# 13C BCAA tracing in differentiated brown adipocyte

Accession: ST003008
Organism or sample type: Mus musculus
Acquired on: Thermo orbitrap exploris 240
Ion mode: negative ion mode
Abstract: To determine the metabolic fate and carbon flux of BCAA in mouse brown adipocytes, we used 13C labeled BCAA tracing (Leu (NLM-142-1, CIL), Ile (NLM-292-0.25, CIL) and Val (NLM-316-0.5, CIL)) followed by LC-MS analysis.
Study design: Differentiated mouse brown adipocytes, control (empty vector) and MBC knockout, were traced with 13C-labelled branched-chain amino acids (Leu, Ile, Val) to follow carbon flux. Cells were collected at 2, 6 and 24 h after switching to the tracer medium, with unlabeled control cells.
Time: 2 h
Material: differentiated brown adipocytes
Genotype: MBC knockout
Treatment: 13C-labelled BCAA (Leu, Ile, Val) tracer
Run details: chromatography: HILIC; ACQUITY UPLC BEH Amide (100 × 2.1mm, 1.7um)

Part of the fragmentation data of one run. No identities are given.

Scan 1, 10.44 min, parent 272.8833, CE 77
mz:99.9258 ab:36 / mz:116.9286 ab:100 / mz:154.9474 ab:4 / mz:254.8725 ab:3 / mz:272.8834 ab:15

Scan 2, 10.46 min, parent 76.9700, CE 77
mz:59.9673 ab:8 / mz:62.9409 ab:1 / mz:76.9701 ab:100

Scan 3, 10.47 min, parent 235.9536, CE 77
mz:61.9884 ab:100 / mz:121.0410 ab:10

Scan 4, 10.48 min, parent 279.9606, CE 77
mz:50.9782 ab:3 / mz:61.9884 ab:100 / mz:132.1627 ab:4 / mz:149.1871 ab:4 / mz:194.9062 ab:5 / mz:263.1948 ab:4 / mz:270.9502 ab:3

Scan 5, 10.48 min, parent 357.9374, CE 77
mz:61.9884 ab:100 / mz:258.9213 ab:3 / mz:276.9318 ab:7

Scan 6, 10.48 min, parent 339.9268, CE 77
mz:61.9884 ab:100

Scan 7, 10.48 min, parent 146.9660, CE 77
mz:45.9935 ab:3 / mz:61.9884 ab:100

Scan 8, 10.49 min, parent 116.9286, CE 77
mz:99.9258 ab:30 / mz:116.9286 ab:100

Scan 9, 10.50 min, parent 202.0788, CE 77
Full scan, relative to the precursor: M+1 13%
mz:87.2983 ab:21 / mz:89.6321 ab:25 / mz:125.8575 ab:23 / mz:137.9409 ab:100 / mz:181.7270 ab:29 / mz:185.0275 ab:25

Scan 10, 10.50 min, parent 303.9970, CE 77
mz:61.9884 ab:100 / mz:240.0054 ab:3

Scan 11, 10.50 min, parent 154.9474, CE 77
mz:59.0138 ab:97 / mz:76.9701 ab:22 / mz:94.9807 ab:3 / mz:154.9475 ab:100

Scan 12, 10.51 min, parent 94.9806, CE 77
mz:76.9701 ab:100 / mz:94.9806 ab:68

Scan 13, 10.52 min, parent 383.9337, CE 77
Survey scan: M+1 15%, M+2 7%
mz:61.9883 ab:100 / mz:132.0884 ab:3 / mz:302.9276 ab:8

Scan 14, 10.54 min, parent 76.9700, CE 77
mz:59.9673 ab:8 / mz:76.9701 ab:100

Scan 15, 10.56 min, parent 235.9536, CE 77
mz:61.9884 ab:100 / mz:79.9577 ab:9 / mz:94.0299 ab:10 / mz:117.1157 ab:8 / mz:118.8406 ab:8 / mz:119.0172 ab:10 / mz:121.0408 ab:53 / mz:122.0249 ab:13 /
mz:123.0328 ab:29 / mz:177.0921 ab:9 / mz:179.1196 ab:9 / mz:192.1160 ab:15 / mz:206.2439 ab:8

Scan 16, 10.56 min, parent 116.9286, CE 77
mz:99.9258 ab:29 / mz:116.9286 ab:100

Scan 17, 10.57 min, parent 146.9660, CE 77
mz:61.9884 ab:100

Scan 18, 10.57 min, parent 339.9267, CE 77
mz:61.9884 ab:100 / mz:79.9576 ab:3

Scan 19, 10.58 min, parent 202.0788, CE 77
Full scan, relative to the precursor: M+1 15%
mz:59.0681 ab:21 / mz:66.0098 ab:17 / mz:135.9455 ab:24 / mz:137.9403 ab:100 / mz:145.9516 ab:21

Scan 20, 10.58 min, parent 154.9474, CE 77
mz:59.0139 ab:80 / mz:76.9700 ab:22 / mz:94.9807 ab:3 / mz:154.9475 ab:100

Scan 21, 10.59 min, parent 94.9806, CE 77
mz:76.9701 ab:100 / mz:94.9806 ab:66

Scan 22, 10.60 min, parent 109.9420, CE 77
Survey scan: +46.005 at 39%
mz:41.9986 ab:4 / mz:48.0764 ab:2 / mz:56.9777 ab:2 / mz:79.9574 ab:3 / mz:109.9421 ab:100

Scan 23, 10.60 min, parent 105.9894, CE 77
mz:51.0221 ab:4 / mz:57.9494 ab:4 / mz:59.9965 ab:100 / mz:73.9382 ab:4 / mz:105.9895 ab:27

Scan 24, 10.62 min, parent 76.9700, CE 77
mz:59.9673 ab:8 / mz:76.9701 ab:100

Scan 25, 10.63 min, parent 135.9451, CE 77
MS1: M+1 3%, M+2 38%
mz:109.9420 ab:100 / mz:135.9451 ab:87

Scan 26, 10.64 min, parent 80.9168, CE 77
mz:40.4560 ab:1 / mz:41.8969 ab:1 / mz:45.7719 ab:1 / mz:50.2858 ab:1 / mz:53.1182 ab:1 / mz:55.8076 ab:1 / mz:59.4704 ab:1 / mz:62.5133 ab:1 /
mz:66.4304 ab:1 / mz:75.8631 ab:1 / mz:80.9168 ab:100

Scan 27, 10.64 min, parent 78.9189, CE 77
mz:41.3334 ab:2 / mz:45.3114 ab:1 / mz:50.7802 ab:1 / mz:52.2331 ab:1 / mz:54.0695 ab:2 / mz:61.9641 ab:2 / mz:63.9625 ab:4 / mz:73.1562 ab:1 /
mz:78.9189 ab:100

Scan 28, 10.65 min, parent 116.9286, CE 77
mz:99.9258 ab:30 / mz:116.9286 ab:100

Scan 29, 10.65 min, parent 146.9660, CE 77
mz:45.9934 ab:4 / mz:61.9884 ab:100

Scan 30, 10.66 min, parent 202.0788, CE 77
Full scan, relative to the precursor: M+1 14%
mz:66.0099 ab:29 / mz:81.9380 ab:26 / mz:87.0850 ab:31 / mz:92.0063 ab:25 / mz:117.9289 ab:43 / mz:137.9408 ab:100 / mz:138.1138 ab:28 / mz:159.0093 ab:49 /
mz:193.1830 ab:32

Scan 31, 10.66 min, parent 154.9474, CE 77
mz:59.0139 ab:74 / mz:76.9701 ab:19 / mz:94.9806 ab:3 / mz:154.9474 ab:100

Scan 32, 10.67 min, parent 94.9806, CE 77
mz:76.9701 ab:100 / mz:94.9806 ab:70

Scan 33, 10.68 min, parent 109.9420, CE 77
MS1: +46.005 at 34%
mz:41.0399 ab:2 / mz:41.9985 ab:6 / mz:43.9761 ab:2 / mz:50.0533 ab:2 / mz:109.9421 ab:100

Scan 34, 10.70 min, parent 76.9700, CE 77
mz:59.9673 ab:9 / mz:76.9701 ab:100

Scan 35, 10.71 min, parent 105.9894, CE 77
mz:59.9965 ab:100 / mz:80.0843 ab:3 / mz:105.9895 ab:28

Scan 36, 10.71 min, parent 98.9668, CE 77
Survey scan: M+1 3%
mz:41.9985 ab:42 / mz:42.0522 ab:24 / mz:59.0139 ab:100 / mz:60.9932 ab:24 / mz:75.9151 ab:21

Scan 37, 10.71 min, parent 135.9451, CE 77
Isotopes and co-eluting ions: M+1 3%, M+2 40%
mz:109.9421 ab:100 / mz:135.9452 ab:87

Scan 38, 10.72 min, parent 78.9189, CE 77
mz:44.0566 ab:1 / mz:50.9590 ab:1 / mz:63.9625 ab:3 / mz:69.4768 ab:1 / mz:78.9189 ab:100

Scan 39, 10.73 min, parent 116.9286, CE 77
mz:99.9258 ab:30 / mz:116.9286 ab:100

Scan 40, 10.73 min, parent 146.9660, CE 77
mz:61.9883 ab:100
